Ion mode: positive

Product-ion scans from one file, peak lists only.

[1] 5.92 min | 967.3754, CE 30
(145.029 28) (177.055 130) (221.081 999) (226.851 35) (280.154 100) (967.375 753)

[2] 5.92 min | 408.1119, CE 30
(213.066 247) (214.069 425) (226.852 88) (231.077 463) (232.080 848) (408.112 999)

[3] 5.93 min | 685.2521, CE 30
(226.849 150) (393.137 381) (539.195 300) (685.253 999)

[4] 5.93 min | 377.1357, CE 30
(84.081 27) (129.102 24) (130.086 33) (160.076 35) (184.076 27) (189.160 114) (199.087 365) (200.090 229) (201.092 180) (201.102 999) (226.845 32) (226.853 33) (226.857 23) (377.133 598)

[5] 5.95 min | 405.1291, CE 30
(214.074 86) (229.097 999) (405.129 395)

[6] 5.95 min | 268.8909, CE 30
(226.844 999) (226.859 764)

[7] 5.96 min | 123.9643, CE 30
(80.050 186) (83.061 999) (96.044 379) (107.060 282)

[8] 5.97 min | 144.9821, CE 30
(62.929 144) (103.956 40) (121.966 999) (144.982 368)

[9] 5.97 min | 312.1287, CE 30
(139.039 256) (226.848 621) (294.118 359) (312.129 999)

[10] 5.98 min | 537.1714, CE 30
(199.087 999) (226.857 26) (537.172 425)

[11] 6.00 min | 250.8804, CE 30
(57.070 260) (59.049 207) (170.914 310) (177.128 198) (188.925 403) (195.065 155) (215.082 170) (226.841 145) (226.858 257) (233.092 136) (250.880 999)

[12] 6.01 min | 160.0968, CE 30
(70.065 63) (72.081 39) (100.076 149) (114.055 75) (114.091 72) (131.975 38) (132.081 29) (142.086 35) (160.097 999)

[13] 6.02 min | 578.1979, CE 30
(199.086 999) (578.198 421)

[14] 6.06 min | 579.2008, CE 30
(199.086 999) (200.090 714) (226.849 68) (579.201 751)

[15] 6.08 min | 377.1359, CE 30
(160.076 36) (184.075 30) (199.087 301) (200.090 201) (201.102 999) (377.132 483)

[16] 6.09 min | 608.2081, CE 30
(214.073 140) (226.845 41) (229.097 999) (405.129 25) (608.208 485)

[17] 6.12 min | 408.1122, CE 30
(213.066 299) (214.069 478) (226.846 124) (231.076 463) (232.080 868) (408.112 999)

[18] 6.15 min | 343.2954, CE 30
(226.844 116) (240.232 999) (343.295 143)

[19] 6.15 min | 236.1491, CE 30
(58.065 74) (226.837 52) (226.853 169) (236.150 999)

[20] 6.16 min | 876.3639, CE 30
(126.055 389) (186.076 142) (204.087 218) (219.134 111) (226.836 153) (226.853 999) (422.216 215) (423.217 198) (876.366 188)

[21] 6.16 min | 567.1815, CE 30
(63.021 26) (214.074 105) (215.081 157) (226.847 36) (229.097 999) (391.115 22) (567.184 517)

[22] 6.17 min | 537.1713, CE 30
(199.086 999) (226.849 29) (537.171 434)

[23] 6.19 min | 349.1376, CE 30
(70.065 67) (113.060 43) (114.063 24) (116.071 36) (158.092 31) (170.914 34) (175.119 211) (188.924 47) (226.850 110) (226.854 101) (232.870 33) (240.103 25) (250.880 466) (268.891 999) (286.901 23) (291.907 140) (331.128 43) (334.096 27) (349.139 431)

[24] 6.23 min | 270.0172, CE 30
(88.021 41) (113.060 32) (134.027 80) (162.996 70) (169.006 102) (181.006 999) (198.032 500) (204.022 41) (222.033 44) (226.027 32) (226.842 55) (226.859 63) (242.022 183) (270.017 545)

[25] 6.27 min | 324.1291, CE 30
(226.855 296) (306.118 177) (324.129 999)

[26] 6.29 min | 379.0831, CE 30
(166.006 47) (166.990 72) (167.014 23) (167.998 40) (168.022 69) (169.006 43) (180.022 43) (181.006 67) (182.001 59) (182.037 47) (184.017 203) (196.017 33) (196.041 122) (198.032 59) (203.053 41) (226.845 59) (226.851 47) (226.855 59) (240.030 187) (289.086 41) (335.091 80) (379.082 999)

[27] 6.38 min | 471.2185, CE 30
(84.081 172) (116.053 180) (172.116 282) (226.852 246) (471.218 999)

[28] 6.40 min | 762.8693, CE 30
(226.837 286) (226.854 999) (762.872 297)

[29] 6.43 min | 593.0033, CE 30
(226.844 999) (226.860 287)

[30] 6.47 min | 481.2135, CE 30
(226.854 941) (256.129 186) (463.203 200) (481.215 999)

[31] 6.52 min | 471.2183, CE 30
(84.081 206) (212.128 139) (226.858 162) (471.218 999)

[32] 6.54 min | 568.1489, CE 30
(215.081 788) (216.085 809) (226.843 103) (226.859 38) (391.114 107) (392.117 302) (568.148 999)

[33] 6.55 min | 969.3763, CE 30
(126.055 391) (138.055 460) (186.076 259) (204.087 999) (226.849 505) (715.276 331)

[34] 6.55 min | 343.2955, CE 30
(226.844 182) (240.232 999) (343.295 122)

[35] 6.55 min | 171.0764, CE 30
(46.065 102) (55.054 25) (57.070 12) (72.044 161) (83.086 57) (89.071 219) (96.068 152) (97.076 35) (111.055 46) (124.063 13) (125.071 285) (127.050 12) (153.066 93) (156.024 33) (171.076 999)

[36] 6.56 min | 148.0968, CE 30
(102.091 83) (121.029 32) (148.097 999)

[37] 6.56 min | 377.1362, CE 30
(120.011 28) (160.076 27) (181.061 76) (199.087 200) (200.090 118) (201.102 999) (226.849 21) (377.134 430)

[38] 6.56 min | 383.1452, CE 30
(162.055 187) (172.061 129) (190.086 252) (207.113 136) (226.841 163) (226.856 176) (226.859 173) (383.145 999)

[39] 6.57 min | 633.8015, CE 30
(70.065 300) (86.060 185) (226.845 214) (292.102 72) (633.802 999)

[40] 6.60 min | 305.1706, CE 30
(70.065 175) (83.049 184) (86.060 267) (91.054 316) (92.058 189) (129.055 199) (144.102 171) (159.113 292) (226.840 259) (226.857 316) (305.171 999)

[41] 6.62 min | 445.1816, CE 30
(105.033 117) (189.102 218) (194.117 69) (226.837 79) (226.854 277) (323.160 378) (353.170 79) (427.171 169) (445.181 999)

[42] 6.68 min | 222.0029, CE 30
(58.065 39) (101.020 268) (119.030 937) (137.041 346) (142.046 76) (160.057 35) (180.977 60) (198.987 999) (216.997 820) (222.003 275)

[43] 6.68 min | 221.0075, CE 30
(58.065 537) (118.035 999) (136.045 377) (175.087 194) (197.991 699) (216.002 559) (221.008 240)

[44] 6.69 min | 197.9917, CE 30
(91.054 283) (124.087 282) (152.082 257) (164.991 322) (170.084 999) (192.986 780)

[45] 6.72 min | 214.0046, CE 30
(171.087 136) (198.079 120) (199.082 999)

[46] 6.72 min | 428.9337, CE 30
(226.840 631) (226.854 999) (226.858 674)

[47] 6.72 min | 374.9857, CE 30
(199.087 999) (226.837 322) (226.854 839)

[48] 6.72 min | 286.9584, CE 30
(186.994 612) (205.005 302) (226.837 174) (226.840 276) (226.846 493) (226.849 540) (226.853 564) (226.857 365) (244.067 999) (264.004 211) (276.989 204)

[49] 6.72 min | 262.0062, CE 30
(84.081 355) (100.076 305) (106.004 465) (118.040 571) (120.020 421) (145.035 367) (146.035 999) (172.015 387) (174.031 272) (190.026 715) (200.010 347) (226.842 477) (226.852 645) (226.856 254)

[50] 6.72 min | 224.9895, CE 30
(117.989 26) (136.000 68) (145.984 32) (151.035 22) (154.010 23) (162.994 24) (163.995 133) (169.046 25) (173.979 52) (179.030 24) (190.989 42) (191.990 304) (201.974 200) (208.042 25) (215.005 22) (218.984 84) (219.985 999) (224.990 34)

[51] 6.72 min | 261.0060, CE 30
(86.993 124) (105.003 237) (117.040 341) (119.019 200) (127.024 90) (135.050 113) (143.019 98) (145.035 611) (161.041 78) (163.045 100) (168.051 105) (169.035 170) (171.014 227) (173.029 167) (187.045 89) (189.024 312) (199.009 157) (215.040 151) (216.102 147) (217.019 122) (226.849 96) (261.009 999)

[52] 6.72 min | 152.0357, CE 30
(68.982 28) (69.983 66) (74.024 26) (82.014 32) (83.015 107) (86.993 76) (87.994 158) (100.024 85) (101.025 262) (105.003 62) (106.004 167) (110.009 27) (111.009 119) (118.035 25) (119.036 74) (124.041 29) (128.019 182) (129.020 999) (146.030 33) (147.031 209) (152.036 192)

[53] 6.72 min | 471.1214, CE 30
(84.045 118) (122.027 170) (130.050 148) (156.066 191) (177.033 247) (226.841 271) (226.857 314) (298.053 265) (471.121 999)

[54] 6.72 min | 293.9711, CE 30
(226.842 962) (226.850 999) (226.858 541)

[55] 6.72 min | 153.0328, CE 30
(70.980 44) (84.011 74) (88.990 119) (102.022 306) (107.001 252) (112.006 86) (120.032 137) (125.011 49) (125.038 53) (125.071 32) (129.020 28) (130.017 999) (135.055 23) (143.048 22) (148.027 265) (153.033 348)

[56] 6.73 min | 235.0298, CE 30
(73.029 226) (101.009 159) (119.019 482) (129.003 297) (143.019 339) (147.014 334) (161.030 191) (189.025 134) (226.854 227) (235.030 999)

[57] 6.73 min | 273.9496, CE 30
(121.028 999) (150.055 199) (151.039 240) (167.034 534) (179.034 254) (196.060 191) (197.044 488) (226.841 179) (226.844 372) (226.853 586) (226.858 396) (256.081 260) (256.177 203)

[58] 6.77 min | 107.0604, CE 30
(80.050 196) (107.060 999)

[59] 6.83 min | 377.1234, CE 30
(160.076 26) (181.061 46) (199.087 294) (200.090 195) (201.102 999)

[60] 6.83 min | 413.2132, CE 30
(84.081 226) (198.113 184) (216.123 697) (226.854 797) (234.134 307) (413.213 999)

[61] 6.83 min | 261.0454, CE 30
(86.993 280) (99.029 106) (101.008 116) (103.024 131) (105.003 251) (117.040 602) (119.019 291) (127.024 222) (135.050 208) (143.019 105) (145.035 999) (147.014 109) (155.019 94) (163.045 138) (171.014 382) (173.029 200) (175.009 110) (189.024 569) (199.009 269) (215.040 118) (217.019 217) (261.045 330)

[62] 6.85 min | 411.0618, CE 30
(143.019 434) (169.035 228) (177.024 257) (226.849 999) (226.864 207) (393.052 416) (411.062 659)

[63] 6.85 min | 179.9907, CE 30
(105.033 999)
